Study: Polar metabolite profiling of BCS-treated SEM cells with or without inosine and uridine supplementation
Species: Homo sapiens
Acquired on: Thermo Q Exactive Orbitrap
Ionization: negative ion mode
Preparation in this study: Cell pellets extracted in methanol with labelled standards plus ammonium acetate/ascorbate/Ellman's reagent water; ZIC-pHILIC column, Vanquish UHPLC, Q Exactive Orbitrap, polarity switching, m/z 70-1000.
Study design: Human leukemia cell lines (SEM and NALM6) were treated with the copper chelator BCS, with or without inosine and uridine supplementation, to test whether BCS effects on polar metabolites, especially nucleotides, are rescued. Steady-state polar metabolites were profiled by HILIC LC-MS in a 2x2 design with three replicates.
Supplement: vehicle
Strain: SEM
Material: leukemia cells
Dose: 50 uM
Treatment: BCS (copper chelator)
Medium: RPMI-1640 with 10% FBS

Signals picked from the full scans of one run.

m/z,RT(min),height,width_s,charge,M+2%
197.481,4.45,4.4e6,32,-,-
108.004,4.45,2.0e6,28,-,-
258.008,4.47,5.3e6,11,-,-
395.015,4.47,4.2e6,13,-,-
232.986,4.47,4.1e6,15,-,-
154.998,4.47,2.9e6,51,-,-
225.997,4.49,3.7e6,69,-,-
260.969,4.49,3.0e6,28,-,-
141.986,4.49,2.1e6,6,-,-
257.959,4.51,4.9e6,34,-,-
111.996,4.51,4.2e6,8,-,-
257.867,4.51,3.9e6,15,-,-
394.755,4.53,6.7e6,46,-,-
106.997,4.53,5.9e6,18,-,-
226.009,4.53,5.7e6,15,-,-
395.181,4.53,4.2e6,10,-,-
307.003,4.53,3.2e6,21,-,-
262.983,4.53,2.9e6,12,-,-
167.989,4.53,2.4e6,34,-,-
394.938,4.55,2.1e7,93,-,-
395.168,4.55,5.8e6,44,-,-
94.996,4.55,5.2e6,28,-,-
258.011,4.55,3.7e6,10,-,-
139.991,4.56,2.8e7,105,1,-
321.985,4.56,3.9e6,25,-,-
176.985,4.56,2.0e6,11,-,-
261.996,4.58,6.6e6,43,-,-
202.988,4.58,2.9e6,82,-,-
189.980,4.58,2.3e6,95,-,-
395.968,4.60,5.0e8,99,-,-
396.960,4.60,2.5e8,101,1,-
394.944,4.60,2.0e7,83,-,-
394.930,4.60,7.9e6,51,-,-
175.487,4.60,4.4e6,37,-,-
177.980,4.60,3.7e6,76,-,-
257.955,4.60,3.4e6,11,-,-
394.915,4.60,2.9e6,15,-,-
153.998,4.62,2.6e8,100,-,-
124.000,4.62,8.4e6,89,-,-
106.997,4.62,5.7e6,6,-,-
138.992,4.62,3.0e6,23,-,-
88.108,4.62,2.7e6,36,-,-
793.941,4.64,4.9e7,72,-,-
395.007,4.64,3.4e6,13,-,-
395.000,4.66,8.0e6,100,-,-
394.761,4.66,4.7e6,14,-,-
121.000,4.66,2.2e6,69,-,-
276.988,4.68,2.6e7,82,-,-
155.994,4.68,1.4e7,95,-,-
98.743,4.68,6.2e6,97,-,-
258.004,4.68,4.2e6,15,-,-
175.983,4.68,4.1e6,9,-,-
790.941,4.70,7.0e8,63,1,24
87.885,4.70,3.3e7,16,-,-
794.938,4.70,2.0e7,53,1,-
87.997,4.70,1.1e7,60,-,-
88.107,4.70,3.8e6,63,-,-
152.986,4.70,3.1e6,15,-,-
138.021,4.72,2.5e7,44,-,-
153.990,4.72,3.3e6,25,-,-
88.106,4.72,2.2e6,86,-,-
394.965,4.74,3.0e9,99,-,-
124.988,4.74,4.3e6,10,-,-
152.986,4.74,3.4e6,44,-,-
243.985,4.74,2.8e6,94,-,-
173.008,4.74,2.1e6,37,-,-
155.977,4.74,2.1e6,11,-,-
122.992,4.76,5.3e7,17,-,-
398.967,4.76,6.2e6,47,-,-
171.016,4.76,6.0e6,20,-,-
301.011,4.76,5.8e6,74,-,-
139.987,4.76,4.2e6,99,-,-
205.975,4.76,3.2e6,22,-,-
151.982,4.78,9.4e6,57,-,-
305.970,4.78,6.1e6,100,-,-
306.967,4.78,5.5e6,8,-,-
189.993,4.78,4.1e6,29,-,-
138.993,4.78,2.7e6,13,-,-
229.975,4.78,1.8e6,11,-,-
110.992,4.79,4.5e7,12,-,-
153.994,4.79,1.4e7,21,-,-
398.956,4.79,6.7e6,66,-,-
394.757,4.79,6.0e6,11,-,-
198.991,4.81,1.2e7,105,-,-
395.173,4.81,6.0e6,11,-,-
258.008,4.81,4.3e6,9,-,-
257.951,4.81,2.7e6,10,-,-
176.985,4.81,2.1e6,6,-,-
139.031,4.81,1.8e6,10,-,-
257.873,4.83,7.7e6,14,-,-
395.015,4.83,3.9e6,10,-,-
394.923,4.83,3.8e6,6,-,-
394.908,4.83,2.6e6,8,-,-
188.985,4.83,2.2e6,6,-,-
258.024,4.83,1.8e6,12,-,-
258.095,4.85,6.9e6,9,-,-
154.964,4.85,4.8e6,11,-,-
138.989,4.85,4.7e6,11,-,-
198.015,4.85,1.9e6,6,-,-
584.977,4.87,3.1e6,14,-,-
394.750,4.89,3.4e6,21,-,-
257.955,4.89,3.4e6,8,-,-
258.004,4.89,3.2e6,5,-,-
427.940,4.91,2.1e6,23,-,-
89.024,4.93,2.2e7,30,-,-
130.089,4.93,2.4e6,15,-,-
426.937,4.97,1.3e7,24,-,-
154.964,4.99,3.4e6,27,-,-
257.876,4.99,2.0e6,6,-,-
181.993,5.01,3.3e6,38,-,-
594.978,5.10,3.9e6,55,-,-
395.178,5.10,2.7e6,9,-,-
153.994,5.18,5.6e6,28,-,-
94.996,5.18,2.1e6,22,-,-
257.959,5.18,2.1e6,15,-,-
258.008,5.18,2.0e6,28,-,-
106.997,5.25,2.0e6,10,-,-
87.885,5.29,1.1e7,17,-,-
394.915,5.29,1.8e6,12,-,-
138.021,5.31,9.0e6,22,-,-
306.967,5.31,2.4e6,16,-,-
394.749,5.31,1.8e6,8,-,-
151.982,5.33,4.1e6,39,1,26
106.997,5.33,1.9e6,8,-,-
257.874,5.37,2.9e6,18,-,-
257.869,5.39,2.4e6,10,-,-
395.170,5.39,2.2e6,23,-,-
258.088,5.39,2.2e6,8,-,-
89.024,5.47,2.1e7,9,-,-
394.944,5.47,8.3e6,31,-,-
177.041,5.47,2.7e6,23,-,-
129.021,5.52,1.2e7,7,-,-
139.991,5.52,6.3e6,5,-,-
153.994,5.52,3.4e6,13,1,16
395.015,5.58,1.8e6,28,-,-
102.020,5.64,2.0e6,28,-,-
87.885,5.66,5.6e6,15,-,-
145.016,5.66,2.9e6,20,-,-
85.029,5.66,2.8e6,25,-,-
416.947,5.66,1.9e6,84,-,-
154.986,5.66,1.9e6,8,-,-
89.024,5.68,2.5e7,17,-,-
129.021,5.68,2.2e7,25,-,-
143.000,5.68,1.1e7,16,-,-
99.009,5.68,8.4e6,14,-,-
289.037,5.68,7.5e6,22,-,-
111.010,5.68,7.2e6,15,-,-
112.990,5.68,6.3e6,27,1,-
409.043,5.68,5.4e6,23,1,-
173.010,5.74,1.4e7,24,1,-
391.033,5.74,1.2e7,28,1,6
233.031,5.74,8.3e6,31,-,-
190.037,5.74,4.3e6,29,1,-
390.037,5.74,3.5e6,24,-,-
147.031,5.76,3.3e6,24,-,-
99.009,5.80,5.7e6,5,-,-
275.013,5.81,2.3e6,54,1,-
362.993,5.85,2.8e6,46,1,-
99.009,5.87,5.1e6,5,-,-
138.021,5.97,2.3e6,16,-,-
114.057,6.01,5.6e6,17,1,-
128.037,6.01,4.0e6,22,-,-
87.885,6.03,3.2e6,6,-,-
129.021,6.05,8.1e6,8,-,-
813.925,6.05,1.8e6,51,-,-
87.885,6.08,3.3e6,9,-,-
812.923,6.10,3.6e6,99,-,-
75.009,6.18,4.8e6,5,-,-
114.057,6.18,2.8e6,9,-,-
275.022,6.20,2.3e6,13,1,-
128.037,6.22,1.4e7,17,-,-
275.041,6.22,4.8e6,16,1,-
364.991,6.26,6.0e6,16,1,-
146.047,6.26,1.9e6,16,1,-
586.992,6.28,6.6e6,22,1,10
75.009,6.33,3.9e6,8,-,-
89.024,6.35,4.9e6,8,-,-
85.029,6.35,2.2e6,10,-,-
383.047,6.37,1.3e7,14,1,3
305.032,6.37,9.1e6,15,1,2
461.074,6.37,3.6e6,22,1,5
219.032,6.37,3.2e6,12,1,-
143.000,6.37,2.7e6,20,-,-
304.036,6.37,2.3e6,15,-,-
423.058,6.37,2.2e6,29,1,-
303.036,6.37,2.1e6,30,-,-
191.021,6.39,4.8e7,17,1,1
261.061,6.39,4.2e7,18,1,2
129.021,6.39,3.3e7,24,1,-
391.033,6.39,2.5e7,17,1,3
105.020,6.39,1.6e7,12,1,1
171.031,6.39,8.9e6,18,1,-
138.987,6.39,6.3e6,17,-,-
390.037,6.39,6.0e6,17,-,-
190.095,6.39,2.2e6,16,-,-
180.068,6.39,2.1e6,15,1,-
259.046,6.39,2.1e6,24,-,-
206.031,6.41,6.0e6,20,1,2
99.009,6.41,3.6e6,35,1,-
406.043,6.43,4.2e6,21,1,-
